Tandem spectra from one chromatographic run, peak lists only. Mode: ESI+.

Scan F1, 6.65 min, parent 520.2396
m/e, Intensity
133.099, 1.3
160.087, 1.3
188.039, 1.4
235.165, 1.4
309.162, 1.4
321.790, 1.7
358.918, 1.4
364.174, 1.8
374.209, 1.5
386.792, 1.5
395.994, 1.4
401.092, 1.6
409.156, 1.3
419.932, 1.4
448.078, 1.4
452.784, 1.4
454.225, 1.7
459.262, 1.4
462.736, 1.4
468.793, 1.4
479.110, 1.4
480.972, 1.4
505.172, 1.4
517.299, 1.5
517.368, 8.0
518.253, 2.4
518.428, 1.4
520.241, 100.0

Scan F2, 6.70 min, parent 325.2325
m/e, Intensity
115.960, 8.7
123.115, 8.9
124.983, 8.0
149.133, 10.6
180.095, 6.5
189.083, 8.4
200.159, 6.5
214.917, 6.9
220.122, 6.5
235.202, 8.4
257.163, 9.7
257.840, 8.9
267.160, 8.7
269.223, 8.6
276.121, 9.5
281.185, 8.0
286.304, 13.6
297.965, 10.0
302.068, 8.2
306.195, 7.8
308.183, 7.6
310.322, 8.2
314.696, 8.4
315.717, 11.5
322.715, 7.6
323.159, 8.0
323.231, 7.4
325.233, 100.0

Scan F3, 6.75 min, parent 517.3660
m/e, Intensity
198.961, 9.0
216.927, 9.9
258.128, 8.7
301.117, 9.0
314.032, 9.4
337.132, 8.5
351.140, 8.3
368.257, 9.0
374.671, 8.7
379.213, 9.9
382.354, 9.5
387.035, 8.3
395.274, 10.2
399.674, 8.3
409.136, 8.3
439.324, 9.7
443.209, 12.0
472.138, 8.7
473.229, 9.2
479.304, 13.7
483.389, 8.5
493.902, 9.0
494.603, 8.7
495.196, 9.0
499.208, 9.9
515.291, 14.2
515.325, 12.3
517.369, 100.0

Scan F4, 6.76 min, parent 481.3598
m/e, Intensity
134.098, 23.8
144.029, 23.4
189.048, 19.6
189.070, 20.1
237.138, 27.1
241.195, 28.0
247.201, 20.1
251.147, 20.6
269.079, 21.5
314.187, 20.6
337.157, 22.9
356.076, 20.1
358.808, 19.6
397.025, 24.3
417.903, 22.0
422.206, 22.4
423.356, 27.6
439.158, 29.9
447.065, 100.0
448.061, 29.0
449.059, 52.3
462.252, 19.6
478.222, 20.6
479.236, 51.9
479.269, 22.0
479.307, 21.5
479.345, 23.8
481.361, 76.6

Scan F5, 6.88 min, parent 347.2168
m/e, Intensity
62.087, 10.9
107.081, 7.9
109.103, 8.4
121.109, 9.4
123.920, 10.4
157.100, 9.4
192.984, 9.1
198.047, 8.7
202.050, 9.7
209.116, 9.2
219.135, 16.0
221.115, 28.1
222.117, 11.4
231.941, 8.1
240.966, 8.1
243.777, 10.3
249.183, 8.1
260.172, 100.0
261.175, 19.7
270.315, 38.0
277.177, 8.2
283.152, 8.7
284.166, 9.4
292.168, 15.0
327.238, 12.1
329.224, 11.1
345.229, 10.9
347.217, 49.2

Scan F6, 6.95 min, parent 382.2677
m/e, Intensity
97.101, 4.9
133.085, 6.3
135.116, 5.3
136.057, 5.0
149.131, 4.9
157.105, 5.8
169.106, 6.0
187.153, 5.1
231.932, 5.6
239.036, 5.0
242.920, 5.1
251.232, 6.6
253.148, 6.4
255.167, 5.6
257.112, 5.4
271.084, 6.2
295.185, 7.6
313.204, 5.5
324.107, 6.4
344.218, 5.0
346.182, 6.3
358.933, 5.0
360.889, 5.1
368.170, 5.0
370.430, 5.1
379.666, 6.2
380.211, 8.8
382.270, 100.0

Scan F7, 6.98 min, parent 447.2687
m/e, Intensity
128.953, 10.2
141.073, 8.7
144.039, 8.3
173.100, 8.7
198.972, 9.3
199.104, 9.5
227.957, 8.3
229.158, 7.6
241.053, 7.6
244.131, 8.9
245.153, 8.3
257.109, 9.9
261.149, 9.1
275.044, 8.0
287.194, 8.5
326.125, 9.5
330.905, 7.8
336.142, 9.9
354.340, 8.7
375.821, 8.9
386.969, 8.5
387.357, 10.4
403.184, 9.3
407.199, 9.7
428.319, 11.4
444.232, 8.7
445.303, 9.9
447.275, 100.0

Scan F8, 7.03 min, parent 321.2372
m/e, Intensity
95.082, 10.2
123.046, 6.9
133.125, 9.1
163.117, 8.9
169.086, 7.3
215.137, 11.8
217.106, 10.2
221.111, 10.0
221.142, 11.0
223.145, 9.8
235.062, 7.7
235.126, 6.9
239.095, 7.9
249.145, 15.9
261.214, 8.5
263.141, 8.7
277.108, 7.9
278.242, 9.4
280.908, 8.5
282.007, 9.4
290.696, 7.9
293.184, 7.5
304.200, 9.6
309.002, 7.1
311.189, 20.1
318.319, 9.3
319.150, 7.9
321.240, 100.0

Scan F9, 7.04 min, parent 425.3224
m/e, Intensity
98.037, 8.5
105.069, 10.2
151.150, 8.9
166.040, 11.1
166.186, 10.9
193.084, 9.1
207.097, 8.7
219.096, 9.1
220.173, 10.5
220.935, 8.5
253.142, 13.5
273.199, 8.5
288.919, 10.5
300.107, 10.2
317.733, 8.9
318.741, 9.2
335.049, 10.0
337.204, 9.1
341.187, 9.2
341.705, 9.2
355.220, 16.3
366.043, 10.5
384.686, 8.7
401.218, 9.2
402.218, 9.8
402.270, 8.9
405.256, 9.4
425.325, 100.0

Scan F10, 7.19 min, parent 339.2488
m/e, Intensity
122.070, 4.6
133.058, 4.4
141.125, 4.6
179.111, 5.1
185.041, 4.5
196.107, 8.4
207.103, 4.7
251.955, 5.6
252.888, 4.7
253.155, 4.3
255.048, 4.7
269.112, 4.5
269.206, 4.8
270.940, 4.9
271.166, 4.5
285.715, 5.2
292.164, 7.3
294.861, 4.3
297.194, 5.1
309.174, 20.5
309.215, 4.8
310.180, 5.3
314.678, 4.3
322.104, 4.9
322.251, 4.9
334.211, 5.4
337.230, 8.5
339.248, 100.0

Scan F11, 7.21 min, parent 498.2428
m/e, Intensity
158.964, 5.4
173.134, 4.9
223.052, 5.4
226.948, 9.5
242.938, 4.8
263.024, 5.3
288.031, 5.4
289.140, 4.8
295.192, 4.8
332.213, 5.6
333.186, 4.8
334.193, 5.2
338.940, 5.4
382.121, 5.0
386.863, 6.4
396.874, 5.1
403.348, 5.0
428.125, 4.9
438.224, 4.9
443.171, 5.2
469.090, 4.8
485.141, 5.6
494.571, 5.4
495.294, 7.3
495.323, 9.0
495.567, 21.0
496.315, 6.2
498.246, 100.0

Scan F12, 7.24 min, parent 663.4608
m/e, Intensity
91.057, 7.1
174.028, 6.5
181.015, 5.9
197.101, 9.1
255.130, 6.0
322.096, 6.8
331.242, 6.2
333.238, 9.7
339.247, 7.4
344.144, 5.9
345.064, 8.0
346.139, 5.9
347.227, 6.8
349.169, 5.9
413.265, 7.7
423.061, 5.9
438.153, 7.8
456.204, 6.2
483.301, 6.0
513.283, 6.0
552.791, 6.0
589.934, 6.5
600.305, 7.4
649.280, 6.3
655.223, 7.4
661.166, 6.3
661.248, 6.5
663.467, 100.0

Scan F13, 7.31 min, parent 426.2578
m/e, Intensity
78.962, 2.0
135.054, 1.8
167.034, 2.0
191.172, 1.8
229.948, 1.8
253.160, 1.9
258.941, 1.7
259.101, 1.8
264.084, 1.8
271.133, 1.8
285.214, 1.7
288.923, 2.0
299.107, 1.7
311.267, 3.1
312.271, 1.8
319.249, 1.7
328.090, 2.0
348.014, 1.9
355.266, 1.8
365.196, 1.8
389.180, 1.9
392.209, 2.0
404.108, 1.9
406.373, 1.7
407.307, 1.8
410.970, 2.0
423.304, 2.1
426.262, 100.0

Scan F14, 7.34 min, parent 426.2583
m/e, Intensity
112.031, 2.7
135.114, 2.1
144.089, 2.4
163.162, 2.4
185.125, 2.4
186.933, 2.1
220.931, 3.4
223.978, 2.1
258.138, 2.1
264.062, 2.5
277.102, 2.3
287.157, 2.3
288.921, 3.2
301.163, 2.2
303.201, 2.3
311.250, 2.3
317.857, 2.3
347.213, 2.3
378.914, 3.2
382.698, 2.2
385.205, 3.1
390.780, 2.6
395.211, 2.6
397.151, 2.3
403.235, 2.4
403.720, 2.3
404.232, 2.5
426.262, 100.0

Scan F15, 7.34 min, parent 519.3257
m/e, Intensity
121.098, 8.5
134.103, 8.1
181.045, 8.5
211.069, 10.5
223.067, 9.5
228.186, 12.0
235.095, 11.0
235.984, 8.7
236.119, 12.6
255.074, 7.5
294.195, 8.7
314.131, 13.0
332.271, 9.3
348.211, 7.9
356.972, 8.5
365.342, 9.3
373.225, 8.7
391.123, 9.9
397.180, 8.5
417.286, 7.7
439.351, 9.3
476.214, 10.1
477.323, 8.3
479.358, 12.4
502.337, 8.5
517.369, 15.2
517.564, 9.5
519.327, 100.0

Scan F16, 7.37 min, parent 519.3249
m/e, Intensity
165.021, 2.6
189.128, 2.5
193.054, 2.7
197.124, 2.9
205.130, 2.8
207.115, 2.6
209.150, 2.9
219.173, 2.6
235.092, 40.1
236.096, 5.0
238.105, 2.8
249.152, 3.6
263.144, 2.6
293.233, 2.5
296.148, 3.2
300.134, 2.9
301.156, 3.1
349.159, 2.5
354.187, 2.5
403.085, 2.6
410.100, 3.4
438.738, 2.8
448.872, 2.7
464.537, 2.5
466.134, 2.7
481.322, 2.6
481.357, 2.6
519.328, 100.0

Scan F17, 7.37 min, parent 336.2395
m/e, Intensity
88.939, 17.2
95.084, 18.3
131.001, 43.7
162.977, 17.2
175.075, 15.1
182.779, 14.0
201.112, 17.9
217.112, 17.2
223.041, 17.9
223.106, 20.8
224.142, 15.8
236.082, 19.4
271.127, 22.2
291.202, 16.5
292.889, 17.9
293.172, 14.3
294.209, 14.0
300.200, 16.1
300.264, 18.3
302.151, 19.0
305.190, 19.4
308.915, 14.3
309.168, 16.1
321.737, 15.4
322.716, 14.7
326.201, 15.1
334.241, 14.3
336.243, 100.0

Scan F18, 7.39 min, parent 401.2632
m/e, Intensity
99.082, 7.3
110.093, 6.9
118.120, 7.3
138.094, 7.8
145.985, 7.8
158.994, 7.0
178.018, 7.5
184.124, 8.4
185.057, 7.8
198.775, 7.8
234.090, 17.9
234.122, 6.7
235.090, 9.2
265.045, 6.7
278.016, 7.5
281.174, 7.6
289.069, 6.9
297.193, 9.0
299.192, 15.7
316.077, 7.5
317.200, 13.5
324.032, 7.5
358.247, 7.8
372.279, 6.9
379.243, 7.8
392.390, 7.9
399.303, 10.1
401.262, 100.0

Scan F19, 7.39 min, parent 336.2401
m/e, Intensity
164.104, 100.0
168.098, 63.2
187.112, 75.5
224.141, 93.0
225.227, 75.5
226.232, 75.5
233.152, 63.2
235.122, 64.9
253.139, 94.7
276.197, 82.5
278.152, 77.2
279.132, 72.0
282.063, 89.5
291.167, 72.0
293.120, 68.4
293.215, 91.2
294.218, 72.0
299.264, 54.4
300.261, 61.4
305.252, 82.5
306.679, 73.7
311.111, 75.5
313.140, 64.9
314.392, 85.9
319.299, 84.2
334.245, 93.0

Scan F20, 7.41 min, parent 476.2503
m/e, Intensity
118.126, 3.6
119.087, 3.4
163.075, 4.6
203.038, 4.0
207.171, 3.8
244.943, 3.3
255.850, 3.3
267.163, 3.4
278.207, 5.0
327.935, 3.3
332.075, 4.1
336.164, 3.4
338.094, 5.1
343.211, 3.4
343.244, 4.1
357.223, 3.8
362.755, 4.6
363.203, 3.4
375.817, 3.6
378.147, 4.0
379.181, 5.9
429.027, 4.2
457.315, 5.1
462.193, 3.4
466.151, 3.3
473.356, 5.0
474.333, 4.6
476.252, 100.0

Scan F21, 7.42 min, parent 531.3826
m/e, Intensity
133.978, 7.6
141.085, 7.8
194.092, 7.6
205.083, 7.6
226.053, 8.5
259.126, 10.6
342.717, 11.2
356.715, 9.1
358.236, 9.3
367.242, 11.0
388.214, 9.1
436.131, 9.1
456.221, 8.9
466.181, 8.1
481.160, 7.6
521.169, 9.3
529.232, 10.6
529.355, 8.9
531.383, 100.0

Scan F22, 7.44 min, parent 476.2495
m/e, Intensity
85.000, 6.3
123.077, 6.3
148.074, 7.1
154.096, 8.5
163.081, 7.2
164.114, 6.6
165.087, 8.8
177.127, 6.9
187.148, 6.4
190.087, 6.1
202.990, 6.9
243.858, 9.3
278.220, 9.5
295.165, 7.9
332.351, 6.4
333.379, 7.6
343.241, 8.2
381.666, 7.9
397.704, 7.6
419.227, 6.9
422.081, 9.0
442.246, 6.8
448.122, 7.1
465.129, 6.9
466.121, 6.3
473.286, 6.6
474.183, 6.8
476.255, 100.0

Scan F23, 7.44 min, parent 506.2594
m/e, Intensity
107.092, 8.9
134.063, 10.0
149.099, 9.3
164.104, 15.9
187.107, 8.0
188.068, 13.9
192.100, 35.2
193.101, 8.4
220.173, 8.2
235.132, 10.9
254.150, 12.1
262.918, 10.4
276.165, 8.0
301.145, 9.1
311.193, 9.3
320.036, 8.0
332.148, 8.0
334.084, 10.2
399.277, 9.6
411.157, 8.2
415.259, 8.9
436.435, 8.2
456.239, 9.6
466.654, 8.4
470.304, 11.1
504.256, 8.9
504.306, 8.4
506.264, 100.0

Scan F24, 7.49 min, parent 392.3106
m/e, Intensity
113.136, 11.3
149.020, 34.8
178.120, 11.1
179.124, 17.8
206.147, 18.9
220.168, 15.4
221.177, 36.1
226.160, 11.3
239.015, 10.9
262.042, 18.0
263.134, 11.1
265.188, 12.4
277.025, 11.3
305.182, 10.7
320.181, 10.9
326.182, 12.4
329.173, 12.2
329.685, 11.7
336.358, 10.9
338.182, 10.9
354.194, 13.0
362.869, 12.4
370.189, 11.5
374.297, 34.1
375.310, 20.0
389.263, 11.1
390.273, 19.3
392.310, 100.0

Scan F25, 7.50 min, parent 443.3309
m/e, Intensity
107.983, 8.7
123.123, 7.6
203.186, 9.4
211.153, 7.6
211.176, 7.4
212.047, 8.3
213.188, 9.3
214.098, 7.6
219.211, 7.6
225.117, 10.3
245.230, 8.2
253.186, 7.6
258.186, 9.3
263.237, 7.6
279.086, 8.2
311.322, 7.4
315.173, 8.0
317.215, 7.8
319.182, 10.2
338.211, 8.0
339.209, 14.5
401.218, 14.0
406.079, 8.7
418.671, 8.5
422.309, 8.2
441.291, 12.5
441.377, 8.2
443.331, 100.0

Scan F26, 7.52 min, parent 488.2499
m/e, Intensity
101.064, 8.8
133.099, 7.4
175.982, 8.8
189.826, 9.0
191.145, 7.2
199.087, 8.2
211.068, 7.6
213.130, 10.1
234.098, 8.4
247.054, 10.7
263.273, 9.5
288.921, 7.2
306.004, 8.4
311.263, 7.6
341.164, 7.2
350.902, 7.4
377.192, 9.0
401.097, 9.1
408.964, 8.8
417.277, 9.9
419.199, 7.2
452.070, 7.6
463.097, 9.9
465.133, 9.3
466.132, 10.1
485.396, 10.1
486.349, 8.2
488.254, 100.0

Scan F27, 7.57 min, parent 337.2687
m/e, Intensity
119.918, 8.5
137.057, 8.3
149.988, 6.8
151.040, 7.5
165.159, 7.3
166.181, 7.5
170.995, 9.2
175.905, 10.5
184.173, 7.3
221.107, 8.1
223.070, 7.6
228.215, 6.8
231.099, 9.8
235.150, 8.7
251.093, 7.8
259.283, 11.4
275.870, 7.6
281.141, 8.3
284.190, 8.0
301.293, 7.1
302.220, 8.7
321.675, 7.3
327.153, 9.8
335.172, 6.8
335.220, 7.1
335.255, 7.8
335.292, 6.6
337.269, 100.0

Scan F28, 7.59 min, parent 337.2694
m/e, Intensity
125.101, 2.5
132.952, 2.2
133.100, 2.6
147.103, 2.3
149.133, 2.3
168.072, 2.2
176.019, 2.3
177.132, 2.9
184.024, 2.5
192.103, 2.4
193.163, 3.2
209.114, 2.2
213.065, 2.2
215.020, 2.2
216.156, 2.6
223.162, 2.2
236.134, 2.7
237.120, 2.6
275.176, 2.3
279.228, 2.6
295.706, 2.5
297.093, 3.4
299.083, 2.2
317.177, 6.6
335.150, 3.5
335.190, 2.3
335.218, 4.3
337.272, 100.0

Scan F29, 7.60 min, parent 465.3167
m/e, Intensity
97.064, 9.6
104.073, 10.0
104.924, 9.2
126.105, 11.3
131.084, 8.5
149.963, 11.5
152.988, 10.7
153.090, 25.0
154.093, 9.8
165.169, 11.9
169.044, 9.0
176.116, 9.8
195.103, 100.0
253.104, 12.8
255.096, 9.6
317.172, 10.2
317.201, 9.6
324.255, 10.9
340.139, 9.2
393.093, 8.5
397.188, 8.5
401.308, 10.0
434.233, 8.5
440.318, 9.0
452.323, 10.4
457.238, 10.2
462.861, 12.6
465.319, 29.4

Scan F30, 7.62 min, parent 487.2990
m/e, Intensity
153.090, 1.5
195.105, 1.3
217.083, 2.2
235.093, 10.8
236.095, 2.5
237.097, 0.6
245.133, 0.7
246.197, 0.7
249.079, 0.8
293.203, 1.0
294.201, 0.7
312.179, 0.7
317.185, 0.8
345.190, 0.7
364.220, 0.8
381.273, 0.7
383.164, 1.1
444.798, 0.7
453.699, 0.8
462.972, 0.8
465.145, 0.9
467.660, 0.7
469.112, 0.7
469.332, 0.9
484.212, 0.7
485.300, 1.3
485.349, 1.2
487.303, 100.0

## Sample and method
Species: Cyanobacteria
MS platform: maXis
Study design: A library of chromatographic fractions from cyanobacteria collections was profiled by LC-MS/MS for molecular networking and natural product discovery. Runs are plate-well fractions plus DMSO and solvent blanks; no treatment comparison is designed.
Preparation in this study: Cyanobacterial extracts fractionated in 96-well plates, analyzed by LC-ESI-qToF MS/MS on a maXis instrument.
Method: LC-ESI-qToF MS/MS, maXis
Data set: Cyanobacteria
